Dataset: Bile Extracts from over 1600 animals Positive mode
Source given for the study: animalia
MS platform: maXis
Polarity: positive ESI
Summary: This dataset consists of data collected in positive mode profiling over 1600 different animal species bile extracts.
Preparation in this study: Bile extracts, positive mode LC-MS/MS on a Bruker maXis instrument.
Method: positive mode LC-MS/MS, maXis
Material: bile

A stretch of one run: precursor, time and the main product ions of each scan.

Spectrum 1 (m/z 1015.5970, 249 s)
464.281:1.000 462.266:0.734 480.277:0.323 465.284:0.322 463.270:0.220 482.289:0.198 498.286:0.196 500.301:0.155 337.251:0.105 481.279:0.096
466.283:0.093 516.298:0.073 483.295:0.063 499.290:0.057 522.287:0.049 501.305:0.046 339.268:0.040

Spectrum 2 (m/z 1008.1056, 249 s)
464.282:1.000 500.302:0.613 482.293:0.472 465.285:0.294 501.305:0.176 522.285:0.135 480.277:0.134 483.295:0.128 466.281:0.127 462.264:0.124
498.285:0.124 516.300:0.092 999.605:0.083 502.306:0.072 467.288:0.063 484.294:0.054 1000.604:0.052 499.293:0.043 523.286:0.041

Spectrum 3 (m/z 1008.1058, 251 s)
464.281:1.000 500.302:0.689 482.292:0.445 465.285:0.267 501.303:0.208 522.283:0.176 466.280:0.130 483.296:0.121 498.287:0.097 462.266:0.097
502.304:0.091 999.607:0.082 480.275:0.078 467.285:0.070 484.293:0.062 516.296:0.056 523.287:0.050 1000.610:0.050 503.304:0.040

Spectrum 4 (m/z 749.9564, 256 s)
464.281:1.000 465.285:0.296 482.293:0.190 500.301:0.172 466.285:0.082 483.294:0.057 501.305:0.056 339.267:0.046

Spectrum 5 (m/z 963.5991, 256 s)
464.284:1.000 446.289:0.314 465.287:0.306 428.280:0.157 482.292:0.110 335.235:0.098 447.293:0.090 410.268:0.088 500.303:0.083 466.285:0.079
429.284:0.047 353.247:0.043

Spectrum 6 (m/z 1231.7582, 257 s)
500.303:1.000 464.287:0.672 482.291:0.410 999.608:0.310 501.306:0.262 963.601:0.215 465.288:0.197 1000.611:0.180 964.604:0.126 483.296:0.097
502.302:0.080 1001.611:0.068 446.285:0.066 965.603:0.059 466.285:0.057

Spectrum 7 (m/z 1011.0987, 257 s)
464.281:1.000 500.303:0.867 482.294:0.530 522.286:0.395 462.265:0.329 498.287:0.287 465.285:0.274 480.276:0.269 501.307:0.238 516.296:0.153
483.295:0.142 523.290:0.110 999.607:0.084 1000.612:0.080 466.283:0.072 502.303:0.069 481.285:0.057 463.271:0.056 499.293:0.054

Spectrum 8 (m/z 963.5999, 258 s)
464.285:1.000 446.289:0.343 465.290:0.296 428.277:0.141 482.297:0.118 410.268:0.117 447.294:0.095 466.282:0.077 500.303:0.077 335.229:0.075
353.244:0.070

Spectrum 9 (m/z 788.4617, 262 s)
464.282:1.000 465.287:0.288 339.265:0.104 466.283:0.083

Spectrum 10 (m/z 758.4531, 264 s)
464.282:1.000 465.285:0.312 522.285:0.238 462.264:0.182 504.276:0.176 339.267:0.128 486.265:0.119 466.283:0.087 397.269:0.085 482.292:0.079
337.253:0.060 148.004:0.057 463.269:0.057 523.290:0.056 184.074:0.054 126.022:0.049 215.180:0.049 321.257:0.046 505.279:0.045 340.270:0.044

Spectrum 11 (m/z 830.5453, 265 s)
464.281:1.000 465.285:0.285 482.292:0.105 466.283:0.083 500.303:0.062 339.268:0.062

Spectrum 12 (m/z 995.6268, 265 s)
464.282:1.000 482.292:0.187 500.303:0.157 465.285:0.149 442.294:0.055

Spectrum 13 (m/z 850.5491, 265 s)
464.281:1.000 465.285:0.342 522.287:0.182 504.274:0.156 482.291:0.127 462.268:0.122 466.283:0.095 463.270:0.086 500.301:0.080 339.263:0.069
486.261:0.068 397.275:0.057 523.288:0.054 505.284:0.042 337.251:0.041

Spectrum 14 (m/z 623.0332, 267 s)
623.032:1.000 540.006:0.944 477.990:0.388 558.015:0.332 393.969:0.197 475.995:0.195 455.986:0.178 413.976:0.138 415.970:0.126 331.955:0.114
541.010:0.111 351.961:0.084 289.944:0.057 457.986:0.055 373.962:0.050 478.990:0.048 559.023:0.040 287.947:0.039 291.937:0.039 353.957:0.039
395.961:0.038

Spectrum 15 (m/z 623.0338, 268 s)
623.031:1.000 540.007:0.990 477.989:0.368 558.017:0.359 475.993:0.212 393.970:0.210 455.989:0.205 413.976:0.146 415.972:0.136 541.011:0.123
331.952:0.116 351.960:0.091 457.981:0.069 289.943:0.058 478.982:0.051 291.937:0.050 287.948:0.049 373.962:0.048 353.958:0.045 395.968:0.041
290.926:0.040

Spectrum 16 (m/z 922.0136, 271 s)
464.281:1.000 922.013:0.371 465.283:0.223 482.291:0.148 500.300:0.104 466.281:0.054 339.265:0.051

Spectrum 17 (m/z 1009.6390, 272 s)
464.281:1.000 522.285:0.325 465.285:0.304 456.309:0.285 482.292:0.234 500.304:0.230 474.319:0.217 462.266:0.172 492.331:0.132 457.313:0.101
523.288:0.100 466.283:0.096 337.251:0.090 510.344:0.086 504.276:0.085 475.323:0.076 483.297:0.074 480.276:0.068 501.304:0.068 339.266:0.043
463.269:0.043

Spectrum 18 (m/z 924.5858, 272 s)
464.283:1.000 922.012:0.673 465.283:0.281 923.018:0.159 482.296:0.134 466.290:0.078 500.305:0.070 412.280:0.061 339.267:0.057 430.296:0.045

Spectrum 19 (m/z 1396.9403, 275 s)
466.315:1.000 430.294:0.308 448.303:0.307 467.318:0.295 931.627:0.287 932.630:0.179 412.283:0.147 449.307:0.096 431.298:0.091 933.634:0.058
468.321:0.050 413.286:0.041

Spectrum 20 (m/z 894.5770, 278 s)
464.282:1.000 465.284:0.315 482.293:0.144 500.304:0.099 466.281:0.090 339.267:0.058

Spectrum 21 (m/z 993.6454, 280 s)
464.281:1.000 440.316:0.250 494.347:0.235 482.295:0.165 465.282:0.161 476.337:0.137 458.324:0.136 500.302:0.107 522.283:0.086 337.249:0.081
441.316:0.073 412.282:0.070 426.297:0.068 495.346:0.068 339.266:0.064 462.268:0.058 466.285:0.053 430.294:0.052 488.295:0.051 459.330:0.046
444.306:0.042

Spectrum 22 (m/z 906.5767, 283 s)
464.282:1.000 465.285:0.290 482.291:0.152 466.281:0.108 500.302:0.072 339.261:0.070 488.295:0.069 412.282:0.066 354.279:0.062 464.187:0.052
483.292:0.052

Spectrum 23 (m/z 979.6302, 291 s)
426.298:1.000 444.310:0.585 480.329:0.402 427.302:0.279 462.319:0.225 337.252:0.199 445.313:0.193 464.283:0.150 502.313:0.137 481.333:0.118
463.324:0.065 338.257:0.056 428.306:0.050

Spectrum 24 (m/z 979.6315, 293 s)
426.297:1.000 462.265:0.618 412.284:0.596 457.331:0.575 444.312:0.562 464.278:0.524 337.249:0.402 430.293:0.354 427.304:0.340 480.332:0.317
459.349:0.232 480.269:0.230 458.336:0.213 462.320:0.197 466.317:0.197 465.289:0.182 498.286:0.172 463.270:0.146 413.287:0.143 445.311:0.135
482.287:0.125 448.308:0.123 481.327:0.111 338.252:0.109 439.321:0.107 441.336:0.107 500.312:0.101 431.301:0.099

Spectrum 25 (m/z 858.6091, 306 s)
414.298:1.000 415.302:0.283 432.308:0.187 450.319:0.129 339.267:0.084 433.314:0.055 416.306:0.045

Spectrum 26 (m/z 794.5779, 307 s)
414.299:1.000 415.302:0.300 339.267:0.143 432.309:0.114 321.257:0.051 450.319:0.049 416.303:0.045

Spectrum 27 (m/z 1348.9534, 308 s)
450.320:1.000 414.299:0.396 432.309:0.361 451.323:0.304 433.312:0.110 415.303:0.103 899.638:0.071 452.329:0.048 900.637:0.045

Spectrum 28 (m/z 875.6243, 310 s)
413.303:1.000 431.314:0.635 355.261:0.469 414.305:0.325 373.271:0.234 432.317:0.177 356.268:0.139 412.287:0.081 374.277:0.075 430.297:0.064
415.307:0.060 337.249:0.052

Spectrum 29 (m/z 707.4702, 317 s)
365.228:1.000 367.247:0.726 397.222:0.319 366.231:0.206 421.230:0.189 414.302:0.123 368.243:0.120 393.258:0.113 311.182:0.111 355.260:0.092
395.243:0.078 363.214:0.070 366.317:0.067 184.076:0.063 422.223:0.057 181.115:0.053 398.227:0.053 173.117:0.053 335.207:0.053 383.329:0.050
381.219:0.049 365.329:0.045 363.184:0.042 395.201:0.042 261.227:0.041 397.128:0.041 415.236:0.041 368.186:0.040

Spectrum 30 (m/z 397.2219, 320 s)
397.226:1.000 364.293:0.750 395.239:0.366 332.270:0.357 269.134:0.233 365.295:0.232 308.256:0.228 379.241:0.185 199.075:0.121 332.231:0.085
145.101:0.083 253.194:0.083 109.102:0.082 119.076:0.080 105.067:0.079 300.185:0.078 171.118:0.076 107.083:0.073 209.112:0.072 299.154:0.072
348.229:0.072 318.202:0.072 332.201:0.066 363.219:0.063 231.149:0.063 147.113:0.063 301.172:0.062 137.086:0.062
